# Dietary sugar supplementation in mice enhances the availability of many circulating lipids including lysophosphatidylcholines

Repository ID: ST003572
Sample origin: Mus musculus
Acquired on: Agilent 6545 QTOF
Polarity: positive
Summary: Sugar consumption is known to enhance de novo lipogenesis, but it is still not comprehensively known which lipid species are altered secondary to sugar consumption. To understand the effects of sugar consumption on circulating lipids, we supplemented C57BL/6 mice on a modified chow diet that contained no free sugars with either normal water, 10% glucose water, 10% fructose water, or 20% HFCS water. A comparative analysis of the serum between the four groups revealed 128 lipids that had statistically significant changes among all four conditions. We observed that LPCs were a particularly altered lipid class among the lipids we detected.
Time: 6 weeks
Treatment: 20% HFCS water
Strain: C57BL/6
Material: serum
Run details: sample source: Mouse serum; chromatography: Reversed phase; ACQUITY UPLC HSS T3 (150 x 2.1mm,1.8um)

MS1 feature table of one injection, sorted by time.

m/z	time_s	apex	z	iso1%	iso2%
487.4	53	3.7e2	-	-	-
390.9	57	4.2e2	-	-	-
440.9	65	4.3e2	-	-	-
242.9	66	4.0e2	-	-	-
760.5	68	3.6e2	-	-	-
515.4	74	4.7e2	-	-	-
293.1	76	5.0e2	-	-	-
768.5	77	1.3e3	1	39	-
1100.3	77	8.6e2	1	66	-
322.1	77	6.7e2	-	-	-
1347.2	77	3.9e2	-	-	-
345.2	77	3.7e2	-	-	-
385.3	77	2.3e3	-	-	-
1171.3	77	1.9e3	1	38	21
243.2	77	7.8e2	-	-	-
362.8	77	6.1e2	-	-	-
565.3	77	5.9e2	-	-	-
1153.4	77	4.4e2	1	70	-
995.3	78	1.9e3	1	42	-
185.1	79	9.0e2	-	-	-
325.1	79	7.9e2	-	-	-
153.1	79	4.9e2	-	-	-
342.1	79	4.3e2	-	-	-
150.1	79	4.1e2	-	-	-
282.2	79	3.8e2	-	-	-
176.1	80	1.3e3	-	-	-
264.2	80	8.3e2	-	-	-
207.1	80	7.9e2	-	-	-
232.1	80	7.0e2	-	-	-
174.1	80	7.0e2	-	-	-
290.2	80	6.5e2	-	-	-
182.1	80	6.4e2	-	-	-
262.2	80	5.8e2	-	-	-
585.4	80	5.2e2	-	-	-
265.1	80	4.6e2	-	-	-
208.1	80	1.6e3	-	-	-
171.1	80	1.4e3	-	-	-
241.2	80	1.3e3	-	-	-
182.1	80	9.6e2	-	-	-
210.1	80	8.2e2	-	-	-
599.4	80	7.7e2	-	-	-
235.1	80	6.1e2	-	-	-
255.2	80	5.5e2	-	-	-
238.2	80	5.5e2	-	-	-
237.1	80	5.0e2	-	-	-
157.1	80	4.5e2	-	-	-
187.1	80	4.3e2	-	-	-
577.4	80	4.3e2	-	-	-
276.1	80	4.1e2	-	-	-
151.1	81	2.0e3	-	-	-
150.1	81	1.3e3	-	-	-
158.1	81	1.3e3	-	-	-
167.1	81	1.3e3	-	-	-
221.0	81	8.9e2	-	-	-
489.3	81	8.3e2	-	-	-
533.3	81	7.4e2	-	-	-
199.1	81	7.2e2	-	-	-
233.1	81	6.8e2	-	-	-
188.1	81	6.3e2	-	-	-
201.1	81	5.4e2	-	-	-
196.1	81	5.3e2	-	-	-
169.1	81	5.2e2	-	-	-
179.1	81	5.2e2	-	-	-
175.1	81	4.9e2	-	-	-
189.1	81	4.8e2	-	-	-
187.1	81	4.4e2	-	-	-
225.1	81	4.4e2	-	-	-
621.4	81	4.4e2	-	-	-
253.1	81	4.3e2	-	-	-
246.1	81	4.3e2	-	-	-
599.9	81	4.2e2	-	-	-
223.1	81	4.1e2	-	-	-
229.2	81	2.5e3	1	17	-
154.1	81	2.4e3	-	-	-
154.1	81	2.2e3	-	-	-
185.1	81	1.9e3	-	-	-
437.2	81	1.8e3	-	-	-
481.3	81	1.5e3	-	-	-
170.1	81	1.2e3	-	-	-
179.1	81	1.1e3	-	-	-
249.2	81	1.1e3	-	-	-
198.1	81	1.0e3	-	-	-
302.2	81	9.6e2	-	-	-
251.1	81	7.7e2	-	-	-
197.1	81	7.4e2	-	-	-
169.1	81	7.4e2	-	-	-
276.1	81	7.2e2	-	-	-
828.5	81	6.7e2	-	-	-
252.2	81	6.7e2	-	-	-
292.2	81	6.6e2	-	-	-
174.1	81	6.4e2	-	-	-
222.2	81	6.2e2	-	-	-
404.2	81	5.9e2	-	-	-
235.2	81	5.5e2	-	-	-
201.1	81	5.1e2	-	-	-
213.1	81	5.0e2	-	-	-
318.2	81	4.8e2	-	-	-
178.1	81	4.5e2	-	-	-
272.2	81	3.7e2	-	-	-
872.5	81	3.5e2	-	-	-
200.1	81	3.5e2	-	-	-
218.1	82	2.6e3	-	-	-
232.2	82	2.3e3	1	20	19
208.1	82	1.9e3	-	-	-
235.2	82	1.9e3	-	-	-
262.2	82	1.8e3	1	18	-
165.1	82	1.7e3	-	-	-
152.1	82	1.6e3	-	-	-
219.1	82	1.5e3	1	27	-
153.1	82	1.0e3	-	-	-
183.1	82	9.7e2	-	-	-
402.2	82	8.9e2	-	-	-
209.1	82	8.2e2	-	-	-
358.2	82	7.3e2	-	-	-
199.2	82	7.2e2	-	-	-
234.2	82	7.2e2	-	-	-
156.1	82	6.7e2	-	-	-
198.1	82	6.6e2	-	-	-
189.1	82	6.4e2	-	-	-
213.1	82	6.2e2	-	-	-
170.1	82	5.7e2	-	-	-
194.2	82	5.3e2	-	-	-
250.2	82	5.2e2	-	-	-
186.1	82	5.0e2	-	-	-
193.1	82	4.4e2	-	-	-
201.2	82	4.3e2	-	-	-
254.2	82	4.2e2	-	-	-
548.3	82	3.8e2	-	-	-
577.9	82	3.7e2	-	-	-
211.1	82	3.7e2	-	-	-
216.2	82	3.5e2	-	-	-
173.1	82	3.5e2	-	-	-
275.1	82	2.6e3	1	16	10
363.2	82	2.1e3	-	-	-
158.1	82	2.0e3	1	19	-
166.1	82	1.8e3	-	-	-
167.1	82	1.8e3	-	-	-
152.1	82	1.5e3	-	-	-
241.2	82	1.4e3	-	-	-
150.1	82	1.3e3	-	-	-
407.2	82	1.2e3	-	-	-
446.3	82	1.1e3	-	-	-
159.1	82	1.1e3	-	-	-
246.2	82	1.1e3	-	-	-
196.1	82	1.0e3	-	-	-
490.3	82	1.0e3	-	-	-
451.2	82	1.0e3	-	-	-
217.1	82	1.0e3	-	-	-
594.4	82	9.1e2	1	47	-
239.2	82	8.4e2	-	-	-
467.3	82	7.4e2	-	-	-
666.4	82	7.0e2	-	-	-
212.1	82	6.7e2	-	-	-
213.2	82	6.4e2	-	-	-
309.2	82	6.3e2	-	-	-
401.3	82	6.1e2	-	-	-
610.4	82	5.8e2	-	-	-
348.7	82	5.4e2	-	-	-
370.7	82	5.3e2	-	-	-
200.1	82	5.3e2	-	-	-
216.2	82	5.2e2	-	-	-
173.1	82	4.8e2	-	-	-
489.8	82	4.5e2	-	-	-
600.4	82	4.3e2	-	-	-
710.4	82	4.3e2	-	-	-
157.1	82	4.2e2	-	-	-
392.8	82	3.9e2	-	-	-
428.2	82	3.9e2	-	-	-
535.3	82	3.6e2	-	-	-
254.1	82	3.5e2	-	-	-
696.4	83	2.2e3	1	37	-
205.1	83	2.2e3	-	-	-
231.1	83	1.9e3	-	-	-
169.1	83	1.5e3	-	-	-
191.0	83	1.4e3	-	-	-
181.1	83	1.4e3	-	-	-
247.1	83	1.3e3	-	-	-
203.1	83	1.1e3	-	-	-
164.1	83	9.5e2	-	-	-
193.1	83	9.2e2	-	-	-
784.5	83	8.9e2	-	-	-
242.1	83	8.7e2	-	-	-
236.2	83	8.6e2	-	-	-
151.1	83	8.6e2	-	-	-
495.2	83	8.5e2	-	-	-
167.1	83	8.0e2	-	-	-
445.3	83	7.5e2	-	-	-
180.1	83	7.1e2	-	-	-
622.4	83	6.9e2	-	-	-
583.3	83	5.9e2	-	-	-
682.4	83	5.8e2	-	-	-
184.1	83	5.6e2	-	-	-
178.1	83	5.1e2	-	-	-
226.2	83	4.9e2	-	-	-
172.1	83	4.7e2	-	-	-
252.2	83	4.3e2	-	-	-
789.4	83	4.1e2	-	-	-
243.1	83	4.0e2	-	-	-
260.2	83	3.5e2	-	-	-
278.2	83	3.4e2	-	-	-
